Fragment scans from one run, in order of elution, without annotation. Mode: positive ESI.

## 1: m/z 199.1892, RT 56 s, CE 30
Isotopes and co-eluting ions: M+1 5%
mz                   RelativeIntensity
199.189              1.000
74.097               0.010

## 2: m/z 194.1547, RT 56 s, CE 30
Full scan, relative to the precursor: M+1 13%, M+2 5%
mz                   RelativeIntensity
194.155              1.000
135.045              0.058

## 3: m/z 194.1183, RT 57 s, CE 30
mz                   RelativeIntensity
194.119              1.000
135.044              0.362
98.060               0.060

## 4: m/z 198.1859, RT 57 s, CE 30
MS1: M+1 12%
mz                   RelativeIntensity
198.186              1.000
83.086               0.008
97.101               0.005

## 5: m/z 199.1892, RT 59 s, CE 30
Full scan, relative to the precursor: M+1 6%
mz                   RelativeIntensity
199.189              1.000
74.097               0.011
100.076              0.006

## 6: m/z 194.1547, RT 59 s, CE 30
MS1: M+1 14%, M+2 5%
mz                   RelativeIntensity
194.155              1.000
135.045              0.063
98.060               0.013

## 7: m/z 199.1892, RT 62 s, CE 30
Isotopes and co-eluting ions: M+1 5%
mz                   RelativeIntensity
199.189              1.000
74.097               0.012

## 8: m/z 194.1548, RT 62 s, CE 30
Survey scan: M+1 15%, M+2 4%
mz                   RelativeIntensity
194.155              1.000
135.045              0.064
98.060               0.008

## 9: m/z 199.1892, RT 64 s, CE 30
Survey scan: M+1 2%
mz                   RelativeIntensity
199.189              1.000
74.097               0.010
100.076              0.008

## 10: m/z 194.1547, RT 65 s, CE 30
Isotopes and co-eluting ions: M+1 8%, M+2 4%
mz                   RelativeIntensity
194.155              1.000
135.045              0.066
98.060               0.009

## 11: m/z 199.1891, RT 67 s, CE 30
mz                   RelativeIntensity
199.189              1.000
74.097               0.011

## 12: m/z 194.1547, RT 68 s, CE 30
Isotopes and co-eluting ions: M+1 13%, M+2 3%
mz                   RelativeIntensity
194.155              1.000
135.045              0.059
98.060               0.009

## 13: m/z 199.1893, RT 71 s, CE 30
mz                   RelativeIntensity
199.189              1.000
74.097               0.008

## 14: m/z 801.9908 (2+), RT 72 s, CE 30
mz                   RelativeIntensity
104.107              1.000
483.250              0.793
542.323              0.740
146.983              0.141
86.097               0.123
1061.660             0.086
484.253              0.081
543.327              0.056
337.275              0.041

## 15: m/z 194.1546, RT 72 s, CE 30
mz                   RelativeIntensity
194.155              1.000
135.044              0.057
98.060               0.013

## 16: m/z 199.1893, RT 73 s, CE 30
mz                   RelativeIntensity
199.189              1.000
74.097               0.012
197.162              0.008
100.076              0.007

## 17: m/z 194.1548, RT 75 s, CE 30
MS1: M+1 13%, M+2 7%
mz                   RelativeIntensity
194.155              1.000
135.045              0.062
98.060               0.009

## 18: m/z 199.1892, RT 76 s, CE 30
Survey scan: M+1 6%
mz                   RelativeIntensity
199.189              1.000
74.097               0.009
83.086               0.008

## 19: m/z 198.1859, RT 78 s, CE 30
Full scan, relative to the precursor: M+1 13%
mz                   RelativeIntensity
198.186              1.000
83.086               0.008
97.102               0.007

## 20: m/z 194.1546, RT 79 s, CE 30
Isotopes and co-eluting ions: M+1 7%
mz                   RelativeIntensity
194.155              1.000
135.044              0.058
98.060               0.010

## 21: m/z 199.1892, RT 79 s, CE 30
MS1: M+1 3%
mz                   RelativeIntensity
199.189              1.000
196.907              0.010
74.097               0.008

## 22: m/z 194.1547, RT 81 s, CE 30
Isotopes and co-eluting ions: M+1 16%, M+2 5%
mz                   RelativeIntensity
194.155              1.000
135.044              0.062
98.060               0.010

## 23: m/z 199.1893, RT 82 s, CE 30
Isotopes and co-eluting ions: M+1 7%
mz                   RelativeIntensity
199.189              1.000
74.097               0.008
100.076              0.007

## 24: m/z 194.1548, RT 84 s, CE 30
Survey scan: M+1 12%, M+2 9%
mz                   RelativeIntensity
194.155              1.000
135.044              0.065

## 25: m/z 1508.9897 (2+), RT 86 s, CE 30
mz                   RelativeIntensity
104.107              1.000
459.249              0.817
518.323              0.674
1013.658             0.510
86.097               0.131
1508.991             0.130
146.982              0.089
313.275              0.053
510.357              0.039

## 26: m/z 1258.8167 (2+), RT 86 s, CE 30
mz                   RelativeIntensity
104.107              1.000
1011.151             0.295
1010.650             0.242
86.097               0.069
1011.650             0.066
515.315              0.050
1258.820             0.045
105.111              0.042
926.517              0.036
510.357              0.035

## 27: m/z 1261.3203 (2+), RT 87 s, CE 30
mz                   RelativeIntensity
104.107              1.000
518.323              0.709
459.249              0.683
1013.658             0.350
86.097               0.112
146.982              0.087
1014.657             0.072
519.327              0.059
460.251              0.049
313.275              0.046

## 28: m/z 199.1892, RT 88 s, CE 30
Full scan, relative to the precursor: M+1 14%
mz                   RelativeIntensity
199.189              1.000
199.234              0.008

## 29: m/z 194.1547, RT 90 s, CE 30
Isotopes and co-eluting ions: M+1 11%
mz                   RelativeIntensity
194.155              1.000
135.045              0.059
98.060               0.009

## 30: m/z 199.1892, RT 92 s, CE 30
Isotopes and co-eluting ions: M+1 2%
mz                   RelativeIntensity
199.189              1.000
74.097               0.010

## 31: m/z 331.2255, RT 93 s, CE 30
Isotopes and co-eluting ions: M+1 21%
mz                   RelativeIntensity
331.226              1.000
331.345              0.007

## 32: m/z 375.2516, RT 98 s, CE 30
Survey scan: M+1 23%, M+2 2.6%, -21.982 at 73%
mz                   RelativeIntensity
375.252              1.000
249.111              0.009

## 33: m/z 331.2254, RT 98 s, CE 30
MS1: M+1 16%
mz                   RelativeIntensity
331.225              1.000
331.320              0.008

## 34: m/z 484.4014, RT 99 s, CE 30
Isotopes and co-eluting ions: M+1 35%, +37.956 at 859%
mz                   RelativeIntensity
88.112               1.000

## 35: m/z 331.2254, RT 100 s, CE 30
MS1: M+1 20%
mz                   RelativeIntensity
331.225              1.000
197.935              0.009

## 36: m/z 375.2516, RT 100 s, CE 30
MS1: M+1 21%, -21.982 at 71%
mz                   RelativeIntensity
375.252              1.000
249.111              0.012

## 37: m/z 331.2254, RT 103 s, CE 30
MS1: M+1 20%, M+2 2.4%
mz                   RelativeIntensity
331.225              1.000
331.318              0.005

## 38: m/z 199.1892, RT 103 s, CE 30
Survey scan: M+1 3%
mz                   RelativeIntensity
199.189              1.000
74.097               0.011

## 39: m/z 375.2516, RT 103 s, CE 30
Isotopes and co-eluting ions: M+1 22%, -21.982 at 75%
mz                   RelativeIntensity
375.252              1.000
249.111              0.006

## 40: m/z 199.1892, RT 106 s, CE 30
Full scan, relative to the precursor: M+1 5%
mz                   RelativeIntensity
199.189              1.000
74.097               0.012
100.076              0.007

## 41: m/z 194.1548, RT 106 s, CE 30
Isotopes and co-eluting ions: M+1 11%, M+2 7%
mz                   RelativeIntensity
194.155              1.000
135.045              0.057
98.060               0.009

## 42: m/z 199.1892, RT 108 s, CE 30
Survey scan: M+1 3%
mz                   RelativeIntensity
199.189              1.000
74.097               0.007

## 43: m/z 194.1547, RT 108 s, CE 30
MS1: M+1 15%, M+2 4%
mz                   RelativeIntensity
194.155              1.000
135.044              0.061
98.060               0.009

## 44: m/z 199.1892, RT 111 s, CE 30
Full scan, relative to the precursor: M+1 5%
mz                   RelativeIntensity
199.189              1.000
74.096               0.012

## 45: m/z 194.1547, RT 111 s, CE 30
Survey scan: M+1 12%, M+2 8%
mz                   RelativeIntensity
194.155              1.000
135.045              0.057
98.060               0.008

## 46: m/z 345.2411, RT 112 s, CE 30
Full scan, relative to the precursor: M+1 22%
mz                   RelativeIntensity
345.241              1.000
142.104              0.006

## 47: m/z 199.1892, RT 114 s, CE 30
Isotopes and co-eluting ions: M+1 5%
mz                   RelativeIntensity
199.189              1.000
74.097               0.009

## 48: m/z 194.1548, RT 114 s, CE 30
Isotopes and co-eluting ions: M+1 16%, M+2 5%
mz                   RelativeIntensity
194.155              1.000
135.045              0.057
98.060               0.009

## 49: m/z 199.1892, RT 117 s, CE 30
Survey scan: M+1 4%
mz                   RelativeIntensity
199.189              1.000
74.096               0.009
84.089               0.007
83.086               0.007

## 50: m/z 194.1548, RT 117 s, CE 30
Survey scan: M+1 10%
mz                   RelativeIntensity
194.155              1.000
135.044              0.057
84.045               0.008
98.060               0.008

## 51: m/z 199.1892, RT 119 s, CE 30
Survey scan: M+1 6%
mz                   RelativeIntensity
199.189              1.000
74.097               0.010

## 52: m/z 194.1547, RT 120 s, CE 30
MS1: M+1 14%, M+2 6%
mz                   RelativeIntensity
194.155              1.000
135.044              0.052
98.060               0.010

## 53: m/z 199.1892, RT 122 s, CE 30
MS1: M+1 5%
mz                   RelativeIntensity
199.189              1.000
74.097               0.012

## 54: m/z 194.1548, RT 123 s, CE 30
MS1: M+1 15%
mz                   RelativeIntensity
194.155              1.000
135.045              0.060
98.060               0.009

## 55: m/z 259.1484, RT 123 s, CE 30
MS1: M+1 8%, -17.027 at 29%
mz                   RelativeIntensity
74.367               1.000
202.551              0.969
161.088              0.816
104.277              0.785
115.931              0.778

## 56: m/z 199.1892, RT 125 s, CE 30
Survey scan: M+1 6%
mz                   RelativeIntensity
199.189              1.000
74.097               0.009
100.076              0.008

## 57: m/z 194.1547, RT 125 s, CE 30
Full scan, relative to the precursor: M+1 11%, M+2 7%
mz                   RelativeIntensity
194.155              1.000
135.045              0.052
98.060               0.008

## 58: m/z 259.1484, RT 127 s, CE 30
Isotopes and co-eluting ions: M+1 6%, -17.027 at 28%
mz                   RelativeIntensity
200.954              1.000
171.125              0.686
174.186              0.538
124.900              0.529

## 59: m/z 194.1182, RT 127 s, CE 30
mz                   RelativeIntensity
194.121              1.000
135.044              0.330
98.060               0.068

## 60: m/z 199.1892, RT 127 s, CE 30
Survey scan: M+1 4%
mz                   RelativeIntensity
199.189              1.000
74.097               0.010

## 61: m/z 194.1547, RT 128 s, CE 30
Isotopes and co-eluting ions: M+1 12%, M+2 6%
mz                   RelativeIntensity
194.155              1.000
135.044              0.060
98.060               0.011

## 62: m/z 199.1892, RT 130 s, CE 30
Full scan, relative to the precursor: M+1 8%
mz                   RelativeIntensity
199.189              1.000
74.097               0.011

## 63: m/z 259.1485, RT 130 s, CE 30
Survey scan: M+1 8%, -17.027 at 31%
mz                   RelativeIntensity
126.834              1.000
180.059              0.985
83.068               0.915

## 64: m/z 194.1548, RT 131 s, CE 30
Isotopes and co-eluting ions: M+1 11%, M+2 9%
mz                   RelativeIntensity
194.155              1.000
135.045              0.059

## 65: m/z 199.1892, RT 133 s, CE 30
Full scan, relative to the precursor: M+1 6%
mz                   RelativeIntensity
199.189              1.000
74.097               0.013
83.086               0.007

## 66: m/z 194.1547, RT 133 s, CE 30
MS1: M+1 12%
mz                   RelativeIntensity
194.155              1.000
135.044              0.055
98.060               0.009

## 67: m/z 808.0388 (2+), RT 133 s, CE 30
mz                   RelativeIntensity
104.107              1.000
487.281              0.771
546.355              0.771
488.284              0.212
547.357              0.203
146.982              0.151
86.097               0.125
341.304              0.074
1069.727             0.073
1070.710             0.059

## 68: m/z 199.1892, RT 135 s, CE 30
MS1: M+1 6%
mz                   RelativeIntensity
199.189              1.000
197.012              0.009
74.097               0.009

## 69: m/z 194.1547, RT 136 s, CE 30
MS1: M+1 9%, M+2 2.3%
mz                   RelativeIntensity
194.155              1.000
135.045              0.058
98.060               0.009

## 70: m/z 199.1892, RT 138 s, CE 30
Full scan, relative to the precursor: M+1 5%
mz                   RelativeIntensity
199.189              1.000
74.097               0.008
100.076              0.007

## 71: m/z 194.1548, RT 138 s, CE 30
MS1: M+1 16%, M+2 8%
mz                   RelativeIntensity
194.155              1.000
135.045              0.055
98.060               0.009

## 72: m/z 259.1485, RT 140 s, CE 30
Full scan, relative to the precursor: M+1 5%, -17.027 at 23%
mz                   RelativeIntensity
201.809              1.000
107.588              0.549
135.187              0.532
137.526              0.520
153.415              0.516
133.035              0.511
195.277              0.500
71.750               0.474

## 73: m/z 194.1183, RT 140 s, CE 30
mz                   RelativeIntensity
194.120              1.000
135.045              0.386
98.060               0.073

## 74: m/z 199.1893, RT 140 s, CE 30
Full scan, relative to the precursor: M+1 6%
mz                   RelativeIntensity
199.189              1.000
196.989              0.012
74.097               0.009

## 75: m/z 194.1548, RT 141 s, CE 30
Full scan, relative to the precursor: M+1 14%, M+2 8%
mz                   RelativeIntensity
194.155              1.000
135.045              0.063
98.060               0.010

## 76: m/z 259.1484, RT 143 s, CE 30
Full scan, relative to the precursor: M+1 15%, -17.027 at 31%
mz                   RelativeIntensity
213.129              1.000
236.117              0.991
257.568              0.933

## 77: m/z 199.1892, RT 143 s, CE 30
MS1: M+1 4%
mz                   RelativeIntensity
199.189              1.000
74.097               0.011

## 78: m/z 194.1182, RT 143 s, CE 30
mz                   RelativeIntensity
194.120              1.000
135.045              0.324
98.060               0.073

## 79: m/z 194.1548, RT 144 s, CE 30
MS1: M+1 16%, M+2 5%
mz                   RelativeIntensity
194.155              1.000
135.045              0.047
98.060               0.010

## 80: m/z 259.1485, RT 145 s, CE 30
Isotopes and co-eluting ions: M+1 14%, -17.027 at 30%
mz                   RelativeIntensity
196.904              1.000
196.925              0.590
79.445               0.306

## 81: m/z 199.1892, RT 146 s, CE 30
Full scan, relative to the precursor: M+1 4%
mz                   RelativeIntensity
199.189              1.000
74.097               0.008

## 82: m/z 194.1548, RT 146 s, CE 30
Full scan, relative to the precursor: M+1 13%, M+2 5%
mz                   RelativeIntensity
194.155              1.000
135.045              0.062
98.060               0.012

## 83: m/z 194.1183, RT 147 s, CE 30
mz                   RelativeIntensity
194.120              1.000
135.045              0.413
98.060               0.074

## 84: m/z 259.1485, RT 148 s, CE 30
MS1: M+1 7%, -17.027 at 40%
mz                   RelativeIntensity
231.481              1.000
139.680              0.939
168.528              0.897
98.406               0.896
149.382              0.893
95.593               0.858

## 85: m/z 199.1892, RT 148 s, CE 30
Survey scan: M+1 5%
mz                   RelativeIntensity
199.189              1.000
74.097               0.008

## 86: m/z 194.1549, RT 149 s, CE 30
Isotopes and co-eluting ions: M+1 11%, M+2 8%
mz                   RelativeIntensity
194.155              1.000
135.045              0.061
98.060               0.009

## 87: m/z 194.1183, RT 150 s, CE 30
mz                   RelativeIntensity
194.120              1.000
135.045              0.359
98.060               0.054

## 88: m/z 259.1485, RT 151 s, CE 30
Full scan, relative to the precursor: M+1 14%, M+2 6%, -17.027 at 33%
mz                   RelativeIntensity
87.129               1.000
153.493              0.974
214.368              0.929
195.428              0.928
80.948               0.908
176.715              0.888
150.139              0.883
130.685              0.829

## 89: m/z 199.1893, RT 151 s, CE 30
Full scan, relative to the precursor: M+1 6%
mz                   RelativeIntensity
199.189              1.000
74.097               0.008
197.178              0.007

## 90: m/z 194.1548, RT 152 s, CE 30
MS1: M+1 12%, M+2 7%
mz                   RelativeIntensity
194.155              1.000
135.044              0.059
98.060               0.008

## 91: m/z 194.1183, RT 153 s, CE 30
mz                   RelativeIntensity
194.120              1.000
135.044              0.369
98.060               0.059

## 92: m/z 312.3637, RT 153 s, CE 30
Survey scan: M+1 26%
mz                   RelativeIntensity
312.364              1.000
199.811              0.009
78.087               0.007
78.092               0.005

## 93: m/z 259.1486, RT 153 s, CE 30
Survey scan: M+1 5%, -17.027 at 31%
mz                   RelativeIntensity
93.549               1.000
107.318              0.784
72.325               0.734
102.024              0.716
154.204              0.701
84.468               0.695
84.324               0.643

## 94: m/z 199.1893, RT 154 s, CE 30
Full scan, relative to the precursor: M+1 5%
mz                   RelativeIntensity
199.189              1.000
74.097               0.009

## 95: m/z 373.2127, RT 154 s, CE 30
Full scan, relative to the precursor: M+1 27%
mz                   RelativeIntensity
373.213              1.000
197.175              0.039
304.186              0.009
197.157              0.008

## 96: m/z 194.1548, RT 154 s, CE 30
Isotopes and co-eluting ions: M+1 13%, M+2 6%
mz                   RelativeIntensity
194.155              1.000
135.045              0.060
98.060               0.011
104.071              0.008

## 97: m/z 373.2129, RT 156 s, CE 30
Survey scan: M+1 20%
mz                   RelativeIntensity
373.213              1.000
373.323              0.007

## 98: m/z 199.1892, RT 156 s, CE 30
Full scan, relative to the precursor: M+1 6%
mz                   RelativeIntensity
199.189              1.000
74.097               0.012

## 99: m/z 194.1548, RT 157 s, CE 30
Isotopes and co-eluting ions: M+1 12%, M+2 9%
mz                   RelativeIntensity
194.155              1.000
135.045              0.055
98.060               0.011

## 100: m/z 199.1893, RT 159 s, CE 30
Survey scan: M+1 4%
mz                   RelativeIntensity
199.189              1.000
74.097               0.009

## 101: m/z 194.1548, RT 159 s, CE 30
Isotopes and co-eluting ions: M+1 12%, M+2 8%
mz                   RelativeIntensity
194.155              1.000
135.044              0.052
98.060               0.010

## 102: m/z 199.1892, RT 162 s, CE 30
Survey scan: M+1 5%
mz                   RelativeIntensity
199.189              1.000
74.097               0.010
83.086               0.008

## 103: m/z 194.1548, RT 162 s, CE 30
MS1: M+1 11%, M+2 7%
mz                   RelativeIntensity
194.155              1.000
135.044              0.058
98.060               0.012

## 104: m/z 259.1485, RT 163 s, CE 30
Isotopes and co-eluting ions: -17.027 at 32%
mz                   RelativeIntensity
221.921              1.000
103.924              0.959
79.897               0.715

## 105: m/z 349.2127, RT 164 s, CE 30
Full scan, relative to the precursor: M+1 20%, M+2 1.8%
mz                   RelativeIntensity
349.213              1.000

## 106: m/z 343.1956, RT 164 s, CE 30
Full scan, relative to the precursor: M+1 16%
mz                   RelativeIntensity
343.196              1.000
211.065              0.010
291.049              0.005

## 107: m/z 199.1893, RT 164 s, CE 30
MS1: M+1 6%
mz                   RelativeIntensity
199.189              1.000
74.097               0.011

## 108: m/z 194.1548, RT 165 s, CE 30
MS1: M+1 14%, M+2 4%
mz                   RelativeIntensity
194.155              1.000
135.044              0.063
104.071              0.015
98.060               0.008

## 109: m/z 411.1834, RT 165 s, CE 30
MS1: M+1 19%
mz                   RelativeIntensity
411.184              1.000
343.196              0.104
139.010              0.024
80.948               0.024

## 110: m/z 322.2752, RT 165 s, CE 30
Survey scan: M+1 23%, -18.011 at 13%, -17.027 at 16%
mz                   RelativeIntensity
75.437               1.000
116.160              0.765
225.871              0.694

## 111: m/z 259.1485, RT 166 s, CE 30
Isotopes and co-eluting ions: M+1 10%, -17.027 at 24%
mz                   RelativeIntensity
200.380              1.000
91.198               0.620
142.622              0.608
111.046              0.528

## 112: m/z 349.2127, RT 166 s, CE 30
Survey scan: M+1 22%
mz                   RelativeIntensity
349.213              1.000
290.922              0.010
71.096               0.010
262.081              0.010

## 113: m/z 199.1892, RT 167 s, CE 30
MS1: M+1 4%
mz                   RelativeIntensity
199.189              1.000
74.097               0.010

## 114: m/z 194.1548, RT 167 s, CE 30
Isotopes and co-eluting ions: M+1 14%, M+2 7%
mz                   RelativeIntensity
194.155              1.000
135.045              0.051
98.060               0.010

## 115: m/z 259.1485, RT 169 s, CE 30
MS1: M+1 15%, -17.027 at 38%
mz                   RelativeIntensity
228.371              1.000
130.296              0.831
129.979              0.782

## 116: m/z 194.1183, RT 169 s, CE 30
mz                   RelativeIntensity
194.121              1.000
135.044              0.388
98.060               0.057

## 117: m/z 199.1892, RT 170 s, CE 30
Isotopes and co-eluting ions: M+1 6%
mz                   RelativeIntensity
199.189              1.000
74.097               0.009
83.086               0.007

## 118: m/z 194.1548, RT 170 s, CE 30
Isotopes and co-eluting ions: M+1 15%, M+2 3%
mz                   RelativeIntensity
194.155              1.000
135.045              0.062
104.071              0.012
98.060               0.008

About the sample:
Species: Homo sapiens
Acquired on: Thermo Q Exactive Plus Orbitrap
Method: CSH, positive mode
Material: jejunum lumen supernatant
Time: time point 3
Run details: factor: Time point 3
Project: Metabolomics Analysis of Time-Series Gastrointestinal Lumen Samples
